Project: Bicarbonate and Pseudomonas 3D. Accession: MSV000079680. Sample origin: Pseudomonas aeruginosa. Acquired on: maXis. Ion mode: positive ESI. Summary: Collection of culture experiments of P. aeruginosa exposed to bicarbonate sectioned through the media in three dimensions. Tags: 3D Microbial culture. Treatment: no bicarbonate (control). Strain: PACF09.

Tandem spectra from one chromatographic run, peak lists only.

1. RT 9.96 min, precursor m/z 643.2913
643.294 (100), 264.269 (36), 511.189 (14), 406.286 (13), 289.145 (12), 431.354 (12), 495.347 (11), 255.226 (11), 391.349 (11), 323.203 (11)

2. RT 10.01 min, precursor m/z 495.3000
495.299 (100), 254.244 (18), 270.315 (17), 350.307 (16), 242.287 (16), 97.100 (15), 477.824 (14), 492.556 (13), 271.276 (12), 210.143 (11)

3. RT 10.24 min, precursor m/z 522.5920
522.594 (100), 270.282 (5), 271.335 (4), 520.579 (4), 224.014 (4), 504.443 (4), 273.217 (4), 287.312 (3), 363.423 (3), 85.098 (3)

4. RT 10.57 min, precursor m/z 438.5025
438.504 (100), 101.072 (25), 251.184 (16), 137.133 (14), 109.101 (14), 185.047 (14), 273.312 (14), 436.235 (13), 185.004 (13), 277.220 (12)

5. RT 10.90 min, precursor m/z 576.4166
363.171 (100), 419.234 (44), 420.244 (38), 307.108 (24), 476.295 (22), 364.177 (21), 101.074 (19), 475.292 (17), 569.337 (16), 119.056 (15)

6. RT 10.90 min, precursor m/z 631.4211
101.070 (100), 629.486 (32), 379.203 (18), 613.453 (17), 365.236 (15), 543.508 (15), 363.173 (15), 177.124 (15), 158.066 (14), 465.068 (14)

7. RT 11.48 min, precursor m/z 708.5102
607.391 (100), 551.327 (92), 663.455 (91), 495.264 (79), 552.325 (60), 664.461 (51), 608.402 (45), 496.273 (26), 609.387 (22), 221.132 (19)

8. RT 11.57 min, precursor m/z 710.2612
667.236 (100), 663.451 (85), 708.263 (66), 669.237 (53), 664.457 (48), 668.243 (39), 710.264 (32), 607.387 (28), 708.519 (24), 551.327 (21)

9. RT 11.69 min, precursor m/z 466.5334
466.533 (100), 242.281 (9), 274.108 (7), 388.400 (6), 212.109 (6), 231.090 (6), 419.342 (6), 158.084 (5), 240.264 (5), 106.062 (5)

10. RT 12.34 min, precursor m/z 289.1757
175.062 (100), 124.087 (44), 188.070 (41), 147.068 (38), 125.086 (32), 166.102 (31), 189.074 (31), 160.122 (22), 119.082 (21), 135.085 (21)

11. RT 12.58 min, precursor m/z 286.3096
175.064 (100), 186.055 (83), 188.071 (59), 147.066 (52), 124.086 (38), 146.058 (25), 227.116 (24), 188.110 (23), 176.070 (22), 166.099 (21)

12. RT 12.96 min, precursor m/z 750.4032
709.379 (100), 711.382 (59), 710.377 (49), 712.374 (35), 330.119 (18), 399.174 (15), 645.798 (15), 135.087 (14), 177.170 (14), 409.284 (14)

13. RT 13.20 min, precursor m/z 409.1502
268.061 (100), 270.059 (85), 309.087 (23), 228.015 (16), 227.036 (15), 184.071 (15), 269.064 (14), 229.019 (13), 311.087 (13), 251.028 (12)

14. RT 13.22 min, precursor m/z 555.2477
268.060 (100), 270.060 (78), 309.088 (62), 310.088 (23), 268.097 (17), 311.084 (17), 209.216 (17), 251.042 (16), 161.042 (15), 440.972 (15)

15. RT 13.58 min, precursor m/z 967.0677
922.007 (100), 923.008 (29), 924.011 (10), 945.076 (9), 473.746 (7), 86.093 (7), 765.091 (7), 241.994 (7), 796.914 (7), 800.318 (6)

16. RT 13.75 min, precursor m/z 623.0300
540.005 (100), 623.036 (79), 478.078 (60), 558.012 (60), 393.970 (49), 432.275 (43), 245.047 (41), 376.267 (41), 390.979 (39), 413.982 (39)

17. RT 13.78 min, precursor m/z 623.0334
623.029 (100), 539.999 (81), 615.390 (50), 477.983 (43), 514.195 (42), 478.026 (40), 477.357 (39), 169.960 (38), 414.290 (34), 592.205 (33)

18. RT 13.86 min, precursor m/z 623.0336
623.032 (100), 540.006 (60), 413.971 (40), 457.975 (33), 473.781 (31), 415.967 (29), 463.843 (28), 300.920 (28), 441.227 (28), 170.965 (26)
